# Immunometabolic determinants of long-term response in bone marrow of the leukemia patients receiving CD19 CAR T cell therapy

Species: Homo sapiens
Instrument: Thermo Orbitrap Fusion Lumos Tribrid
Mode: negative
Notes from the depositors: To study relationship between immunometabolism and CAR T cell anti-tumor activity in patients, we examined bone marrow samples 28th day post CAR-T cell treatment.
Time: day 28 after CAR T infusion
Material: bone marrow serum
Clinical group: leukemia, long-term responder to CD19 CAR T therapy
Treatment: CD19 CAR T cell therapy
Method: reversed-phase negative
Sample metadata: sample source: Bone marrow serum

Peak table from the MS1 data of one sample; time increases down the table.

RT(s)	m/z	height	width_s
94	196.957	1.1e6	7
94	307.059	9.3e5	4
94	253.004	7.1e5	7
94	274.985	6.0e5	7
94	270.958	4.2e5	8
94	321.907	3.4e5	5
94	326.998	3.1e5	3
94	327.997	2.9e5	4
94	186.929	2.5e5	7
94	396.981	2.5e5	5
94	355.945	2.4e5	7
94	357.884	1.9e5	4
94	244.958	1.8e5	7
94	435.061	1.2e6	6
94	465.991	9.9e5	6
94	324.968	7.7e5	6
94	349.989	5.8e5	5
94	319.910	4.8e5	5
94	177.034	4.6e5	7
94	285.930	4.6e5	7
94	457.043	3.9e5	5
94	285.014	3.9e5	6
94	487.973	3.3e5	6
94	453.018	3.3e5	5
94	203.966	2.8e5	7
94	303.034	2.3e5	6
94	433.018	1.9e5	5
94	239.943	1.6e5	7
95	134.895	1.1e6	7
95	456.996	9.7e5	6
95	316.952	3.9e5	7
95	572.280	3.8e5	3
95	263.032	2.3e5	7
95	631.114	2.1e5	5
95	141.067	1.9e5	4
95	487.926	1.9e5	7
95	132.038	1.8e5	7
95	403.091	1.8e5	3
96	249.972	2.2e5	7
96	434.019	2.1e5	5
96	431.036	1.0e6	5
96	330.973	6.8e5	6
96	112.015	5.3e5	6
96	173.009	4.5e5	6
96	294.970	3.6e5	6
96	345.964	2.9e5	5
96	176.028	2.7e5	7
96	412.073	2.3e5	5
96	466.995	2.1e5	5
96	315.885	1.9e5	5
96	680.000	1.8e5	5
96	310.969	1.7e5	6
97	256.972	1.1e6	5
97	405.029	1.0e6	4
97	461.966	9.1e5	6
97	452.971	8.9e5	5
97	188.980	6.7e5	7
97	279.908	6.4e5	6
97	252.947	5.9e5	5
97	435.959	5.4e5	5
97	217.027	4.8e5	7
97	314.994	3.8e5	6
97	369.060	3.0e5	2
97	627.089	2.9e5	4
97	427.011	2.7e5	5
97	457.941	2.6e5	5
97	483.947	2.6e5	5
97	448.946	2.5e5	5
97	213.002	2.5e5	7
97	429.993	2.1e5	5
97	281.905	2.0e5	6
97	304.973	2.0e5	7
97	483.900	1.9e5	5
97	280.989	1.9e5	7
97	658.018	1.8e5	5
97	361.949	1.8e5	6
97	428.994	1.8e5	5
97	250.952	1.7e5	3
97	165.041	1.7e5	8
97	289.937	1.1e6	6
97	426.964	4.8e5	4
97	326.948	3.8e5	5
97	184.955	3.2e5	5
97	312.927	2.0e5	6
97	320.943	1.9e5	8
98	248.978	3.0e5	6
99	346.069	9.6e5	3
99	342.044	6.1e5	3
99	197.068	4.2e5	3
99	240.049	3.6e5	4
99	129.019	3.0e5	8
99	420.083	2.9e5	3
99	466.041	2.6e5	3
99	368.051	2.5e5	3
99	308.006	2.3e5	2
99	483.031	2.2e5	3
99	332.026	2.1e5	3
99	292.080	2.1e5	3
99	416.058	1.7e5	3
100	334.005	1.2e6	3
